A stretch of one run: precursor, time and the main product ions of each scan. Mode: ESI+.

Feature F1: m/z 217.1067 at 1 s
55.054	5
69.070	10
72.937	9
83.049	25
89.059	6
90.947	4
101.060	12
111.044	55
114.984	5
128.950	12
130.979	8
132.994	8
155.070	100
156.073	4
157.966	6
158.974	13
173.081	87
176.984	14
199.096	7
217.106	66

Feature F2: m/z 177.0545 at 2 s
55.935	5
70.958	5
72.937	4
89.940	4
96.961	9
107.950	5
113.964	11
117.935	10
128.951	36
135.945	7
141.958	3
149.023	100
150.027	6

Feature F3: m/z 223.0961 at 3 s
72.937	6
97.969	18
113.964	34
137.964	5
141.958	46
149.023	100
150.026	5
177.054	9

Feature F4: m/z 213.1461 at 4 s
81.070	4
83.930	5
84.959	40
85.945	5
88.952	5
90.903	5
93.069	4
95.085	7
113.940	17
113.964	23
125.964	29
125.986	6
126.972	7
128.951	6
131.930	100
131.951	17
149.961	7
150.062	4
154.967	43
172.977	6
213.146	44

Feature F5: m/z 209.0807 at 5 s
59.049	13
84.960	100
121.065	7
125.986	20
149.060	7
177.054	10
191.070	8
209.080	5

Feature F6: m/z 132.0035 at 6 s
72.937	100
73.065	5
75.026	10
78.999	16
79.997	6
87.044	4
88.004	25
89.002	11
90.948	8
98.961	4
113.963	73
115.964	46
117.959	22

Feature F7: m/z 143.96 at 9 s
61.008	11
62.929	4
70.013	15
79.018	4
84.960	100
85.945	4
97.101	4
102.013	4
103.955	26
104.009	21
121.966	8
122.019	20

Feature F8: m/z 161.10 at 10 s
56.942	8
72.937	26
73.937	4
75.026	9
84.960	58
92.052	6
97.969	18
98.961	7
99.969	5
101.060	3
113.963	100
114.956	8
114.966	19
115.963	7
117.980	5
118.032	13
119.957	4
125.986	6
127.979	4
133.065	19
141.959	10
142.961	5

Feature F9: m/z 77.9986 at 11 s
56.462	7
56.965	11
59.995	6
61.011	36
63.998	100
73.171	7

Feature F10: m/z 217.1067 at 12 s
55.054	6
69.070	8
72.937	7
83.049	23
89.059	6
90.948	4
101.060	9
111.044	49
111.117	5
114.984	9
128.951	13
130.979	15
132.994	12
133.926	8
135.926	5
155.070	100
156.073	5
157.966	5
158.949	4
158.974	18
173.081	88
174.083	5
176.984	22
199.096	8
217.106	62

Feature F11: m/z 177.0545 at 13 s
55.935	6
70.958	9
72.937	9
88.968	4
89.940	6
96.961	11
97.969	8
107.950	6
113.964	29
117.935	14
128.951	49
130.966	6
130.979	6
135.945	11
141.958	16
149.023	100
150.027	6
158.961	5

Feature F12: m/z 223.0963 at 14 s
72.937	10
97.969	28
113.964	65
137.964	6
140.961	4
141.958	78
149.023	100
150.026	5
159.969	4
177.054	10

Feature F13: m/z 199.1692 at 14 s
55.935	8
69.070	13
70.958	16
72.937	5
74.096	4
88.968	7
89.940	8
96.961	25
100.956	3
107.950	7
111.117	5
112.956	8
113.963	9
114.972	4
117.935	20
128.950	100
130.966	25
135.945	13
158.948	8
158.961	19

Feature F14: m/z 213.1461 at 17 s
83.930	4
84.959	20
90.903	4
113.940	11
113.963	29
125.964	14
128.950	4
130.933	3
131.930	100
131.950	4
149.940	5
154.967	21
172.977	4
213.146	14

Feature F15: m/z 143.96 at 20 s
61.007	4
62.929	5
70.012	4
83.085	4
84.960	100
85.945	4
97.101	4
103.955	44
104.009	14
121.966	15
122.019	14
131.962	3

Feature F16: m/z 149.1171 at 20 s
59.049	55
71.929	8
72.937	23
73.065	100
80.992	4
84.959	3
89.940	40
90.903	17
93.033	3
104.008	18
105.033	4
105.963	4
107.950	8
112.956	15
113.940	3
113.964	44
121.028	33
122.019	13
130.966	58
131.049	3
131.930	35
132.003	44

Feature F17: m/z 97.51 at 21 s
55.934	3
56.965	6
68.993	8
70.942	7
72.937	100
77.001	6
77.999	42
82.996	16
87.004	38
90.948	28

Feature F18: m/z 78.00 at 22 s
56.836	6
56.965	12
61.011	35
63.449	6
63.998	100
73.343	7

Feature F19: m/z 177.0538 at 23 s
55.934	8
70.958	10
72.937	16
89.940	7
96.961	15
97.036	4
97.968	19
98.920	4
107.950	8
113.963	59
115.149	12
117.934	17
122.123	4
126.148	5
126.157	7
128.950	65
130.966	12
130.978	7
131.838	6
131.848	4
134.833	4
135.839	4
135.945	13
141.958	33
149.023	100
150.026	8
150.812	18

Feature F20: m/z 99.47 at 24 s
56.965	32
72.337	36
72.937	100
73.545	34
77.999	22

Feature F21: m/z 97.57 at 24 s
72.334	46
72.339	23
72.937	100
73.547	35
77.999	29
93.561	21

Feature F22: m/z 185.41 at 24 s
57.935	16
74.937	9
81.997	9
84.959	92
98.012	22
98.961	44
99.005	25
99.924	19
99.969	52
100.947	25
108.100	7
113.963	29
114.956	100
115.154	9
115.964	61
116.972	8
117.979	43
125.986	23
139.988	15
143.063	9
143.959	45

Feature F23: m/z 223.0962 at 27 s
72.937	10
97.969	28
113.964	57
137.964	6
140.962	3
141.958	69
149.023	100
150.026	5
159.969	4
177.054	8

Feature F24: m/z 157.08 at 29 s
54.947	6
56.965	3
69.070	5
70.942	19
72.937	12
73.937	3
74.938	10
78.997	6
95.085	3
95.973	19
97.953	3
106.992	7
111.968	100
113.964	16
114.966	7
115.964	43
116.963	3
125.984	4
126.955	4
139.963	11
157.083	29

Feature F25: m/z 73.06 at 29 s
72.937	57
73.028	16
73.065	100

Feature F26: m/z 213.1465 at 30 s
69.070	4
72.937	4
77.038	5
83.930	6
84.937	5
84.960	23
84.964	3
85.945	6
108.962	3
113.940	16
113.964	30
125.964	18
125.986	4
126.972	6
128.950	5
131.930	100
131.950	5
141.000	6
141.959	4
149.941	4
154.966	37
171.989	3
172.977	5
189.085	3
213.146	24

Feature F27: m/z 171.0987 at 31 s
69.070	4
70.958	4
71.929	5
72.937	31
84.959	5
88.932	4
89.071	4
89.940	29
96.961	6
98.961	5
99.948	9
107.086	4
107.950	6
109.959	7
112.956	17
113.964	10
128.951	24
129.935	4
129.959	19
130.966	100
135.117	4
148.977	8
171.099	12

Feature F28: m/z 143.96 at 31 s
55.054	4
61.007	3
62.929	5
70.012	4
84.937	5
84.960	100
85.945	5
98.961	3
102.013	4
103.955	43
104.008	11
121.966	12
122.019	9
125.964	3
126.972	4
140.951	4

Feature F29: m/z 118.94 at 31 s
56.942	35
56.965	5
60.987	4
70.012	4
72.937	44
74.953	16
75.026	5
76.933	5
78.997	3
88.004	20
90.947	16
91.054	100
100.112	3
100.956	5
102.013	12
113.963	35
115.964	27
118.943	14

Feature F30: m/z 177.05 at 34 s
55.935	9
56.942	3
70.958	13
72.937	12
88.968	4
89.940	8
90.947	4
96.961	16
97.969	18
107.950	7
113.963	51
114.972	5
114.984	5
117.934	18
128.950	75
130.966	9
130.979	7
132.994	5
135.945	12
141.958	28
149.023	100
150.026	6
158.961	10
159.946	4

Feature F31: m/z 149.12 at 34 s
59.049	58
65.038	3
71.929	8
72.937	27
73.065	100
80.993	5
89.940	38
90.903	7
96.033	6
104.009	14
105.033	9
107.950	6
112.956	12
113.964	46
121.028	36
122.019	14
130.966	59
131.049	3
131.930	17
132.003	39

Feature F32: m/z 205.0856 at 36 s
55.935	20
57.070	4
70.958	10
72.937	10
73.945	16
88.968	4
89.939	4
96.961	10
97.969	12
100.956	3
105.935	28
107.950	4
113.964	31
116.951	13
117.935	12
118.943	4
128.950	59
135.945	22
141.959	23
145.929	77
145.954	5
149.023	100
163.940	81

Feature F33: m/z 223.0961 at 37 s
72.937	9
97.969	26
113.963	55
137.964	6
141.958	68
149.023	100
150.026	3
177.054	8

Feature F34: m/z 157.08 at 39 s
54.947	7
56.965	4
69.070	7
70.942	21
72.937	11
73.937	4
74.938	15
78.997	11
93.069	4
95.973	28
97.065	5
97.953	5
98.961	4
106.992	12
111.968	100
113.963	18
114.965	9
115.964	61
126.955	5
139.112	3
139.963	11
157.083	39

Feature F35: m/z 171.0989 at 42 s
69.070	7
72.937	28
84.959	5
88.932	7
88.952	6
89.940	29
96.961	4
98.961	6
99.948	7
107.085	4
107.950	4
109.958	9
112.956	15
113.964	8
128.950	25
129.934	5
129.959	18
130.008	5
130.966	100
148.977	8
171.099	11

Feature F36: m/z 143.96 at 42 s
55.054	3
62.929	4
70.012	4
84.937	3
84.960	100
85.945	7
103.955	35
104.009	10
121.966	12
122.019	10
126.972	4
140.951	4

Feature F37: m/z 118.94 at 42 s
56.942	35
56.965	5
58.065	4
72.937	45
74.953	16
76.933	4
88.004	14
90.948	22
91.054	100
100.957	5
102.013	8
113.963	19
115.964	24
118.943	12

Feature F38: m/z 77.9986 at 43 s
53.189	7
56.965	29
61.011	40
63.998	100

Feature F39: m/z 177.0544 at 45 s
55.935	10
56.942	4
70.958	14
72.937	15
88.968	5
89.940	9
90.948	4
96.961	18
97.969	12
107.950	8
113.964	47
114.971	3
114.984	5
117.935	20
128.951	80
130.966	6
130.979	9
132.995	4
135.945	14
141.958	21
149.023	100
150.027	6
158.961	6
159.945	5

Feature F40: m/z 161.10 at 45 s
56.942	11
72.937	27
73.938	4
84.960	28
97.969	20
98.961	9
98.969	3
99.969	8
113.964	100
114.956	10
114.965	20
115.964	7
117.980	6
118.032	3
127.979	5
133.065	12
141.959	10
142.962	4

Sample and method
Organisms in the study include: Bacteria, Fungi
Mass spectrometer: Q Exactive Plus
Sample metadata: method: reverse phase LC-MS/MS, Q Exactive Plus; material: wood shavings extract; extract: 50% methanol soak
Dataset: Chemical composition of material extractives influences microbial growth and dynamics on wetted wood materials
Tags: metabolomics, built environment, wood
Accession: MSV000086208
